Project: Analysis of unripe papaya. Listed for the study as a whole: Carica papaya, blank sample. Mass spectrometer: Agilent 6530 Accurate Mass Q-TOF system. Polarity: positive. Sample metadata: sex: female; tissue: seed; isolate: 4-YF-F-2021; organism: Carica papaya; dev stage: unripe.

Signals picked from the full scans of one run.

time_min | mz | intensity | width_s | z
32.53 | 279.286 | 2.2e3 | 3 | -
32.54 | 226.096 | 3.1e3 | 6 | 1
32.54 | 223.094 | 1.4e3 | 5 | -
32.54 | 57.070 | 2.2e3 | 5 | -
32.54 | 278.248 | 2.0e3 | 5 | -
32.55 | 405.297 | 1.2e3 | 35 | -
32.57 | 304.297 | 1.2e3 | 12 | -
32.57 | 463.340 | 2.1e3 | 6 | -
32.58 | 424.359 | 1.4e3 | 20 | -
32.59 | 281.164 | 1.7e3 | 6 | -
32.60 | 572.409 | 1.1e3 | 2 | -
32.60 | 297.240 | 3.1e3 | 12 | -
32.60 | 121.032 | 1.3e3 | 2 | -
32.62 | 172.096 | 1.5e3 | 2 | -
32.64 | 311.205 | 1.2e3 | 7 | -
32.64 | 579.291 | 1.1e3 | 3 | 1
32.65 | 121.030 | 2.6e3 | 6 | -
32.65 | 280.293 | 1.6e3 | 4 | -
32.65 | 337.212 | 1.3e3 | 8 | -
32.66 | 679.317 | 1.3e3 | 5 | 1
32.67 | 207.090 | 1.6e3 | 3 | -
32.67 | 343.150 | 1.5e3 | 1 | -
32.68 | 273.183 | 1.7e3 | 6 | -
32.70 | 207.162 | 1.3e3 | 9 | -
32.71 | 441.325 | 1.8e3 | 11 | -
32.74 | 368.421 | 1.4e3 | 20 | -
32.75 | 107.068 | 1.2e3 | 2 | -
32.76 | 321.165 | 2.9e3 | 5 | -
32.76 | 172.096 | 1.6e3 | 6 | -
32.77 | 207.160 | 1.4e3 | 3 | -
32.79 | 420.316 | 1.7e3 | 15 | -
32.79 | 130.052 | 1.2e3 | 6 | -
32.79 | 112.086 | 1.3e3 | 17 | -
32.80 | 193.143 | 1.2e3 | 17 | -
32.84 | 122.095 | 1.2e3 | 27 | -
32.84 | 273.185 | 1.9e3 | 9 | -
32.85 | 380.333 | 1.2e3 | 9 | -
32.85 | 240.131 | 1.3e3 | 14 | -
32.85 | 304.297 | 1.2e3 | 12 | -
32.86 | 450.352 | 1.2e3 | 13 | -
32.86 | 380.336 | 1.7e3 | 2 | -
32.89 | 312.360 | 1.2e3 | 15 | -
32.89 | 230.245 | 1.2e3 | 11 | -
32.91 | 172.097 | 2.1e3 | 11 | -
32.91 | 270.172 | 1.3e3 | 4 | -
32.94 | 244.186 | 1.2e3 | 2 | -
32.94 | 475.299 | 2.4e3 | 7 | -
32.94 | 117.091 | 1.6e3 | 19 | -
32.94 | 401.376 | 1.4e3 | 6 | -
32.94 | 427.310 | 1.2e3 | 7 | -
32.94 | 492.322 | 2.0e3 | 7 | -
32.95 | 228.193 | 2.2e3 | 2 | -
32.95 | 776.565 | 1.2e3 | 7 | -
32.96 | 360.359 | 3.5e3 | 6 | -
32.96 | 130.050 | 1.5e3 | 30 | -
32.97 | 556.449 | 1.3e3 | 5 | -
32.99 | 492.328 | 1.4e3 | 2 | -
32.99 | 493.344 | 1.1e3 | 3 | -
32.99 | 324.287 | 1.6e3 | 5 | -
32.99 | 307.188 | 1.3e3 | 5 | -
33.00 | 337.214 | 2.9e3 | 6 | -
33.00 | 722.339 | 1.7e3 | 2 | 2
33.01 | 722.334 | 2.0e3 | 5 | 2
33.01 | 432.308 | 2.1e3 | 5 | -
33.01 | 459.317 | 1.5e3 | 5 | -
33.02 | 270.168 | 1.7e3 | 32 | -
33.02 | 103.955 | 1.5e3 | 4 | -
33.02 | 158.152 | 1.3e3 | 6 | -
33.02 | 193.142 | 1.2e3 | 10 | -
33.03 | 205.137 | 1.5e3 | 2 | -
33.05 | 172.096 | 1.8e3 | 5 | -
33.05 | 59.055 | 1.3e3 | 2 | -
33.05 | 370.291 | 1.3e3 | 6 | -
33.06 | 732.540 | 1.2e3 | 7 | -
33.09 | 228.199 | 2.1e3 | 2 | -
33.09 | 405.298 | 1.2e3 | 20 | -
33.10 | 452.320 | 2.1e3 | 26 | -
33.11 | 112.085 | 1.5e3 | 4 | -
33.11 | 158.151 | 1.2e3 | 3 | -
33.11 | 205.136 | 1.6e3 | 5 | -
33.11 | 207.160 | 1.2e3 | 5 | -
33.12 | 122.094 | 1.3e3 | 7 | -
33.14 | 427.306 | 1.2e3 | 2 | -
33.14 | 244.188 | 1.3e3 | 6 | -
33.14 | 228.195 | 2.4e3 | 13 | -
33.15 | 366.299 | 1.2e3 | 4 | -
33.16 | 228.225 | 1.6e3 | 4 | -
33.16 | 172.094 | 1.7e3 | 1 | -
33.18 | 391.282 | 2.5e3 | 54 | -
33.19 | 688.514 | 1.8e3 | 8 | 1
33.20 | 304.295 | 1.2e3 | 10 | -
33.21 | 228.201 | 1.9e3 | 2 | -
33.23 | 122.095 | 1.2e3 | 9 | -
33.24 | 228.196 | 2.5e3 | 5 | -
33.24 | 172.130 | 1.7e3 | 4 | -
33.25 | 240.132 | 1.4e3 | 4 | -
33.26 | 452.316 | 1.6e3 | 2 | -
33.27 | 59.055 | 1.5e3 | 2 | -
33.27 | 205.137 | 1.2e3 | 5 | -
33.27 | 392.181 | 2.4e3 | 3 | -
33.29 | 428.254 | 1.2e3 | 3 | -
33.29 | 765.857 | 1.4e3 | 6 | -
33.31 | 644.489 | 2.6e3 | 7 | -
33.31 | 270.170 | 1.6e3 | 10 | -
33.32 | 765.355 | 1.8e3 | 5 | 1
33.33 | 427.311 | 1.3e3 | 1 | -
33.33 | 130.048 | 1.2e3 | 4 | -
33.34 | 172.097 | 2.0e3 | 12 | -
33.34 | 230.246 | 1.4e3 | 20 | -
33.36 | 130.052 | 1.6e3 | 9 | -
33.36 | 205.138 | 1.3e3 | 5 | -
33.37 | 280.159 | 1.5e3 | 4 | -
33.37 | 207.162 | 1.2e3 | 12 | -
33.38 | 144.981 | 1.2e3 | 49 | -
33.39 | 107.070 | 1.4e3 | 13 | -
33.39 | 240.132 | 1.3e3 | 12 | -
33.39 | 193.142 | 1.6e3 | 11 | -
33.40 | 172.096 | 2.2e3 | 4 | -
33.43 | 270.167 | 1.9e3 | 2 | -
33.44 | 600.464 | 3.1e3 | 8 | 1
33.44 | 405.297 | 1.3e3 | 20 | -
33.45 | 280.162 | 1.6e3 | 2 | -
33.45 | 207.161 | 1.3e3 | 5 | -
33.46 | 427.311 | 1.2e3 | 2 | -
33.46 | 172.100 | 1.6e3 | 1 | -
33.47 | 368.422 | 2.2e3 | 36 | -
33.47 | 452.323 | 1.6e3 | 5 | -
33.48 | 449.328 | 1.2e3 | 7 | -
33.48 | 528.406 | 1.2e3 | 7 | -
33.49 | 275.258 | 1.4e3 | 1 | -
33.49 | 244.186 | 1.2e3 | 1 | -
33.50 | 450.353 | 1.6e3 | 62 | -
33.50 | 628.370 | 1.2e3 | 14 | -
33.50 | 242.245 | 1.5e3 | 8 | -
33.51 | 370.196 | 1.1e3 | 2 | -
33.52 | 270.169 | 1.6e3 | 7 | -
33.53 | 280.161 | 1.5e3 | 14 | -
33.55 | 400.165 | 1.7e3 | 5 | 1
33.55 | 275.255 | 1.3e3 | 6 | -
33.55 | 556.438 | 3.7e3 | 7 | 1
33.55 | 441.302 | 1.1e3 | 4 | -
33.56 | 449.330 | 1.3e3 | 11 | -
33.57 | 244.188 | 1.2e3 | 3 | -
33.57 | 370.126 | 1.3e3 | 6 | -
33.57 | 130.048 | 1.3e3 | 3 | -
33.58 | 427.308 | 1.3e3 | 11 | -
33.58 | 207.159 | 1.3e3 | 3 | -
33.58 | 193.144 | 1.3e3 | 14 | -
33.58 | 336.308 | 1.3e3 | 4 | -
33.58 | 441.306 | 1.2e3 | 2 | -
33.58 | 130.051 | 1.5e3 | 2 | -
33.59 | 118.086 | 1.2e3 | 17 | -
33.59 | 254.245 | 2.4e3 | 7 | -
33.59 | 808.372 | 1.7e3 | 3 | 2
33.59 | 344.311 | 1.7e3 | 7 | -
33.60 | 226.178 | 1.7e3 | 5 | -
33.60 | 242.243 | 1.4e3 | 3 | -
33.60 | 199.167 | 1.3e3 | 12 | -
33.60 | 405.295 | 1.3e3 | 3 | -
33.61 | 270.167 | 1.5e3 | 3 | -
33.61 | 394.316 | 1.3e3 | 2 | -
33.62 | 158.082 | 1.2e3 | 6 | -
33.63 | 158.152 | 1.3e3 | 17 | -
33.63 | 319.280 | 1.2e3 | 9 | -
33.63 | 244.188 | 1.3e3 | 3 | -
33.64 | 164.132 | 1.2e3 | 3 | -
33.65 | 336.309 | 2.6e3 | 11 | -
33.65 | 464.355 | 1.6e3 | 6 | 1
33.65 | 405.298 | 1.3e3 | 10 | 2
33.67 | 270.169 | 1.4e3 | 15 | -
33.68 | 369.424 | 1.2e3 | 7 | -
33.68 | 151.096 | 1.2e3 | 8 | -
33.69 | 313.362 | 1.2e3 | 5 | -
33.69 | 115.078 | 1.2e3 | 3 | -
33.69 | 172.098 | 2.0e3 | 5 | -
33.69 | 205.138 | 1.3e3 | 5 | -
33.70 | 207.160 | 1.2e3 | 6 | -
33.70 | 293.171 | 1.3e3 | 1 | -
33.71 | 418.293 | 1.4e3 | 5 | -
33.71 | 130.157 | 1.8e3 | 19 | -
33.72 | 240.131 | 1.2e3 | 7 | -
33.73 | 405.297 | 1.2e3 | 2 | -
33.73 | 164.078 | 1.1e3 | 17 | -
33.74 | 427.308 | 1.3e3 | 5 | 2
33.74 | 122.095 | 1.2e3 | 13 | -
33.74 | 293.173 | 2.3e3 | 5 | 1
33.75 | 275.255 | 1.8e3 | 10 | -
33.75 | 107.070 | 2.8e3 | 10 | -
33.75 | 163.036 | 1.6e3 | 4 | -
33.76 | 280.162 | 1.2e3 | 18 | -
33.77 | 117.092 | 1.1e3 | 3 | -
33.77 | 172.095 | 2.1e3 | 5 | -
33.79 | 193.143 | 1.2e3 | 3 | -
33.80 | 230.246 | 1.3e3 | 11 | -
33.80 | 452.321 | 2.2e3 | 55 | -
33.81 | 130.049 | 1.8e3 | 16 | -
33.82 | 205.139 | 1.3e3 | 8 | -
33.82 | 240.132 | 1.1e3 | 3 | -
33.82 | 172.095 | 1.9e3 | 2 | -
33.84 | 628.370 | 1.7e3 | 14 | -
